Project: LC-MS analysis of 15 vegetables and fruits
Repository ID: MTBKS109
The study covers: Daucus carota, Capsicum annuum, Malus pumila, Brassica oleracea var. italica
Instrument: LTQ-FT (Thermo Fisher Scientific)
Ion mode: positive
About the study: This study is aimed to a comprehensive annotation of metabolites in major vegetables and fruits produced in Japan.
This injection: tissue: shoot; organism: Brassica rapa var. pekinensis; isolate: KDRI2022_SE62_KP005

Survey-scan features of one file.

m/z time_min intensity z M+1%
398.113 38.53 2.8e4 - -
747.088 38.53 2.6e4 - -
671.961 38.53 2.6e4 - -
1011.068 38.53 2.6e4 - -
478.071 38.53 2.2e4 - -
955.132 38.53 2.0e4 - -
967.401 38.53 1.4e4 - -
366.101 38.53 1.2e4 - -
877.477 38.53 9.2e3 - -
893.182 38.53 7.7e3 - -
574.025 38.57 3.4e4 - -
715.140 38.57 2.9e4 - -
610.565 38.57 2.2e4 - -
674.480 38.57 2.2e4 - -
160.076 38.57 2.1e4 - -
964.821 38.57 1.9e4 - -
568.127 38.57 1.9e4 - -
399.196 38.57 1.7e4 - -
519.032 38.57 1.6e4 - -
615.789 38.57 1.5e4 - -
874.175 38.57 1.4e4 - -
415.119 38.57 1.3e4 - -
713.122 38.57 1.3e4 - -
423.081 38.57 1.1e4 - -
468.210 38.57 1.0e4 - -
399.227 38.57 7.8e3 - -
596.273 38.62 1.2e4 - -
559.057 38.62 1.1e4 - -
399.270 38.62 5.9e3 - -
245.186 38.70 4.8e4 - -
723.259 38.70 3.5e4 - -
609.217 38.70 3.4e4 - -
377.145 38.70 1.8e4 - -
469.085 38.70 9.6e3 - -
383.127 38.75 6.1e4 - -
291.173 38.75 3.6e4 - -
419.189 38.75 1.1e4 - -
380.104 38.75 1.1e4 - -
491.119 38.75 9.1e3 - -
498.253 38.81 9.1e3 - -
600.229 38.88 2.5e4 - -
403.138 38.88 1.4e4 - -
475.158 38.94 3.0e4 - -
755.427 38.94 2.7e4 - -
459.182 38.94 1.6e4 - -
353.134 38.94 7.7e3 - -
358.095 39.02 2.5e4 - -
308.131 39.02 1.5e4 - -
199.029 39.02 5.3e3 - -
614.130 39.11 6.5e3 - -
432.186 39.20 4.2e4 - -
825.266 39.20 2.9e4 - -
535.180 39.20 1.8e4 - -
195.065 39.20 1.6e4 - -
442.170 39.20 1.2e4 - -
262.054 39.20 1.1e4 - -
387.128 39.25 5.6e4 1 15
207.065 39.25 5.4e4 - -
795.233 39.25 5.0e4 1 42
773.248 39.25 3.6e4 1 40
811.202 39.25 3.5e4 1 52
325.139 39.25 3.3e4 - -
374.146 39.25 3.2e4 - -
760.265 39.25 3.0e4 - -
549.180 39.25 2.0e4 - -
457.092 39.25 1.9e4 - -
476.175 39.25 1.2e4 - -
304.166 39.25 9.3e3 - -
765.226 39.25 8.9e3 - -
195.087 39.25 7.9e3 - -
425.084 39.30 5.0e4 1 19
673.219 39.30 3.1e4 - -
231.113 39.30 2.5e4 - -
266.102 39.30 2.2e4 - -
374.228 39.30 2.2e4 - -
748.638 39.30 1.9e4 - -
414.086 39.30 1.9e4 - -
386.119 39.30 1.4e4 - -
481.065 39.30 1.4e4 - -
481.229 39.35 3.4e4 1 29
410.109 39.35 2.1e4 - -
266.175 39.35 2.0e4 - -
962.241 39.35 1.5e4 - -
613.819 39.35 1.5e4 - -
414.124 39.35 1.5e4 - -
448.253 39.35 9.9e3 - -
934.317 39.39 4.9e4 1 43
409.183 39.39 4.8e4 1 20
531.171 39.39 4.0e4 - -
737.249 39.39 3.8e4 - -
476.248 39.39 3.0e4 - -
369.190 39.39 2.6e4 - -
418.243 39.39 2.1e4 - -
430.243 39.39 2.0e4 - -
964.818 39.39 1.7e4 - -
457.165 39.39 1.6e4 - -
533.270 39.39 1.3e4 - -
486.118 39.39 7.3e3 - -
811.352 39.45 4.3e4 - -
846.075 39.45 8.3e3 - -
333.298 39.45 5.5e3 - -
443.249 39.51 5.8e4 - -
515.223 39.51 2.3e4 - -
524.158 39.56 2.3e4 - -
510.178 39.56 1.2e4 - -
480.168 39.61 3.8e4 - -
308.131 39.61 2.6e4 - -
473.141 39.61 1.5e4 - -
452.212 39.61 1.3e4 - -
570.218 39.68 2.5e4 1 24
519.198 39.68 1.3e4 - -
591.149 39.68 7.6e3 - -
441.113 39.78 3.0e4 - -
535.180 39.78 1.5e4 - -
766.288 39.78 1.2e4 - -
596.178 39.78 5.8e3 - -
527.792 39.83 1.5e4 - -
876.259 39.83 1.5e4 - -
436.341 39.83 1.2e4 1 37
610.155 39.83 9.5e3 - -
360.213 39.83 7.8e3 - -
231.112 39.83 7.5e3 - -
1074.182 39.88 3.5e4 - -
1073.514 39.88 2.2e4 1 100
643.135 39.88 1.4e4 - -
805.638 39.88 1.2e4 - -
425.276 39.88 6.2e3 - -
805.891 39.95 1.9e4 - -
839.165 39.95 6.7e3 - -
219.113 39.95 6.5e3 - -
294.263 39.95 6.4e3 - -
847.062 39.95 5.9e3 - -
302.207 40.00 2.2e4 - -
329.069 40.00 1.4e4 - -
363.107 40.00 1.1e4 - -
751.774 40.00 6.0e3 - -
542.187 40.00 5.3e3 - -
387.128 40.06 4.2e4 1 18
480.169 40.06 1.9e4 - -
481.308 40.06 1.4e4 - -
906.303 40.13 5.6e4 - -
382.109 40.13 4.4e4 - -
279.169 40.13 2.1e4 - -
627.155 40.20 5.8e4 - -
508.192 40.20 5.3e4 1 23
237.072 40.20 5.1e4 - -
546.148 40.20 4.6e4 1 26
556.105 40.20 4.2e4 - -
425.118 40.20 3.0e4 - -
530.175 40.20 2.3e4 - -
443.297 40.20 1.6e4 - -
553.250 40.20 1.4e4 - -
810.241 40.20 6.3e3 - -
765.222 40.20 5.5e3 - -
494.147 40.25 5.7e4 1 28
604.279 40.25 3.2e4 - -
1082.315 40.25 2.9e4 1 62
359.112 40.25 1.5e4 - -
287.076 40.25 1.3e4 - -
359.229 40.25 5.3e3 - -
451.217 40.32 2.5e4 - -
476.305 40.32 1.3e4 - -
531.109 40.39 4.5e4 - -
277.064 40.39 2.5e4 - -
316.084 40.39 1.5e4 - -
353.144 40.39 9.9e3 - -
370.170 40.39 9.7e3 - -
538.839 40.48 4.9e4 - -
360.213 40.48 2.6e4 - -
411.139 40.48 2.4e4 - -
879.258 40.48 1.9e4 - -
374.228 40.48 1.8e4 - -
673.217 40.48 1.7e4 - -
344.152 40.48 1.7e4 - -
359.170 40.48 1.2e4 - -
964.822 40.48 1.1e4 - -
839.153 40.48 6.3e3 - -
641.170 40.57 4.7e4 - -
612.248 40.57 2.8e4 - -
273.097 40.57 2.4e4 - -
470.166 40.57 1.8e4 - -
530.215 40.57 1.6e4 - -
515.223 40.57 1.2e4 - -
686.228 40.57 6.4e3 - -
874.297 40.63 4.5e4 - -
609.217 40.63 1.4e4 - -
843.093 40.72 1.3e4 - -
409.183 40.72 1.1e4 - -
613.688 40.72 7.4e3 - -
751.769 40.72 5.8e3 - -
342.238 40.72 5.3e3 - -
279.158 40.72 4.7e3 - -
387.201 40.78 4.7e4 1 26
512.205 40.78 2.3e4 - -
248.113 40.78 2.0e4 - -
432.259 40.78 1.8e4 - -
723.168 40.78 1.0e4 - -
959.670 40.78 6.8e3 - -
533.142 40.85 1.9e4 - -
859.281 40.85 1.8e4 - -
394.112 40.85 1.7e4 - -
456.245 40.85 6.8e3 - -
302.207 40.90 1.7e4 - -
1122.334 40.90 6.1e3 - -
425.086 40.90 5.4e3 - -
387.128 40.97 6.0e4 1 17
540.189 40.97 5.0e4 - -
586.115 40.97 2.1e4 - -
369.117 40.97 1.5e4 - -
325.210 40.97 8.4e3 - -
324.147 40.97 6.4e3 - -
404.156 41.04 1.2e4 - -
340.160 41.04 1.0e4 - -
251.085 41.10 1.3e4 - -
632.272 41.18 5.8e4 - -
846.069 41.18 6.3e3 - -
562.953 41.18 5.7e3 - -
780.233 41.25 4.5e4 - -
750.211 41.25 2.9e4 - -
551.212 41.25 1.8e4 - -
363.071 41.25 1.8e4 - -
876.259 41.25 1.2e4 - -
341.134 41.25 1.1e4 - -
510.179 41.32 3.7e4 - -
619.225 41.32 2.1e4 - -
796.300 41.32 1.4e4 - -
554.171 41.32 1.1e4 - -
403.139 41.32 9.7e3 - -
243.134 41.32 8.5e3 - -
847.067 41.32 7.1e3 - -
342.238 41.32 7.0e3 - -
221.091 41.32 5.3e3 - -
708.428 41.39 5.3e4 1 36
279.170 41.39 4.8e4 1 13
605.254 41.39 3.2e4 - -
347.111 41.39 2.3e4 - -
540.189 41.45 5.1e4 1 25
248.113 41.50 8.1e3 - -
485.122 41.50 7.0e3 - -
531.171 41.57 3.6e4 1 22
360.212 41.57 2.8e4 - -
793.193 41.57 2.6e4 1 39
547.276 41.57 2.3e4 - -
514.225 41.57 1.0e4 - -
748.638 41.57 9.6e3 - -
723.212 41.62 4.0e4 1 43
1333.362 41.62 3.8e4 - -
677.367 41.62 2.5e4 - -
738.279 41.62 2.3e4 - -
482.213 41.62 1.7e4 - -
777.220 41.62 1.7e4 - -
707.174 41.62 1.3e4 - -
199.988 41.62 7.7e3 - -
318.180 41.68 1.7e4 - -
339.107 41.68 1.2e4 - -
524.157 41.68 9.5e3 - -
608.201 41.68 9.5e3 - -
452.212 41.68 8.4e3 - -
369.644 41.68 6.0e3 - -
227.983 41.68 5.8e3 - -
459.080 41.68 5.4e3 - -
603.239 41.72 2.4e4 1 29
473.141 41.72 1.3e4 - -
555.171 41.72 1.2e4 - -
967.404 41.72 7.6e3 - -
377.156 41.72 7.2e3 - -
847.056 41.72 5.9e3 - -
670.707 41.72 5.7e3 - -
457.266 41.76 1.2e4 - -
306.191 41.76 8.0e3 - -
314.123 41.76 6.5e3 - -
563.185 41.81 4.0e4 1 33
363.180 41.81 3.3e4 - -
345.169 41.81 2.7e4 - -
547.213 41.81 1.8e4 - -
659.214 41.81 9.3e3 - -
328.084 41.81 7.6e3 - -
737.183 41.87 5.9e4 - -
457.169 41.87 3.4e4 - -
876.288 41.87 2.7e4 - -
512.206 41.87 2.1e4 1 27
673.218 41.87 1.7e4 - -
520.180 41.87 1.7e4 - -
637.232 41.87 1.6e4 - -
619.224 41.87 9.5e3 - -
447.163 41.87 8.6e3 - -
404.096 41.87 7.7e3 - -
543.127 41.93 3.5e4 1 24
1304.358 41.93 3.0e4 - -
387.201 41.93 2.9e4 - -
749.431 41.93 4.8e3 - -
265.143 41.99 6.1e4 1 15
693.202 41.99 4.0e4 - -
363.070 41.99 3.6e4 1 20
219.101 41.99 2.1e4 - -
751.767 41.99 5.3e3 - -
451.218 42.06 3.1e4 - -
803.200 42.06 3.0e4 - -
545.200 42.06 1.3e4 - -
237.112 42.06 1.3e4 - -
402.190 42.06 1.2e4 - -
568.277 42.06 7.9e3 - -
373.089 42.11 1.5e4 - -
344.254 42.11 1.3e4 - -
742.257 42.11 6.4e3 - -
352.160 42.17 5.0e4 1 15
437.148 42.17 3.0e4 - -
630.240 42.17 1.8e4 - -
308.113 42.17 1.7e4 - -
380.192 42.24 1.5e4 - -
1026.344 42.31 4.1e4 - -
962.245 42.31 9.3e3 - -
702.769 42.37 5.5e4 3 114
877.192 42.37 5.0e4 1 41
574.025 42.37 2.9e4 - -
519.186 42.37 2.6e4 - -
520.183 42.37 1.9e4 - -
383.127 42.37 1.5e4 - -
600.227 42.37 1.3e4 - -
991.195 42.37 1.2e4 - -
910.332 42.37 1.1e4 - -
537.196 42.37 8.4e3 - -
381.112 42.37 7.2e3 - -
534.064 42.37 6.1e3 - -
513.131 42.46 4.6e4 1 20
237.069 42.46 4.0e4 - -
517.033 42.46 1.8e4 - -
507.290 42.46 1.5e4 - -
558.051 42.46 1.4e4 - -
558.190 42.46 1.4e4 - -
302.123 42.46 5.6e3 - -
535.322 42.52 3.8e4 1 28
964.822 42.52 1.0e4 - -
320.133 42.52 1.0e4 - -
604.223 42.52 5.5e3 - -
602.264 42.56 4.4e4 2 64
473.201 42.56 2.9e4 - -
318.180 42.56 1.6e4 - -
533.257 42.56 1.4e4 - -
394.112 42.56 1.3e4 - -
573.191 42.56 1.1e4 - -
967.413 42.56 9.6e3 - -
317.123 42.56 8.0e3 - -
412.213 42.56 7.9e3 - -
809.250 42.56 7.8e3 - -
670.705 42.56 6.4e3 - -
370.135 42.61 3.8e4 - -
392.227 42.61 3.2e4 1 23
467.118 42.61 1.7e4 - -
334.131 42.61 1.5e4 - -
335.133 42.61 1.0e4 - -
347.112 42.61 9.2e3 - -
428.166 42.67 5.2e4 1 19
347.169 42.67 2.5e4 - -
679.328 42.67 1.7e4 - -
436.215 42.67 1.1e4 - -
749.416 42.67 4.8e3 - -
603.205 42.75 2.3e4 - -
402.061 42.75 1.1e4 - -
531.164 42.75 6.3e3 - -
254.102 42.75 5.9e3 - -
328.084 42.81 2.4e4 - -
313.154 42.81 2.2e4 - -
748.640 42.81 1.0e4 - -
627.257 42.87 1.7e4 - -
613.688 42.87 7.9e3 - -
816.292 42.95 4.0e4 - -
385.125 42.95 3.2e4 - -
369.151 42.95 1.8e4 - -
329.159 42.95 1.4e4 - -
456.222 42.95 1.2e4 - -
773.190 43.01 2.0e4 - -
567.253 43.08 5.3e4 - -
551.279 43.08 5.0e4 - -
574.355 43.08 4.4e4 1 37
433.169 43.08 1.1e4 - -
904.337 43.17 5.8e4 1 42
350.217 43.17 3.3e4 - -
466.181 43.17 2.0e4 - -
378.248 43.17 1.6e4 - -
371.146 43.17 1.3e4 - -
876.285 43.17 1.2e4 - -
492.243 43.17 9.5e3 - -
610.565 43.17 9.0e3 - -
495.184 43.23 3.1e4 - -
707.440 43.23 2.7e4 3 125
443.106 43.23 2.2e4 - -
747.085 43.23 1.5e4 - -
482.175 43.23 1.3e4 - -
510.169 43.23 1.1e4 - -
615.792 43.23 9.7e3 - -
959.667 43.23 8.6e3 - -
367.092 43.23 8.2e3 - -
425.085 43.23 8.1e3 - -
847.066 43.23 7.9e3 - -
858.270 43.23 7.4e3 - -
403.114 43.23 7.0e3 - -
561.189 43.23 5.8e3 - -
480.161 43.23 5.0e3 - -
827.499 43.31 2.6e4 - -
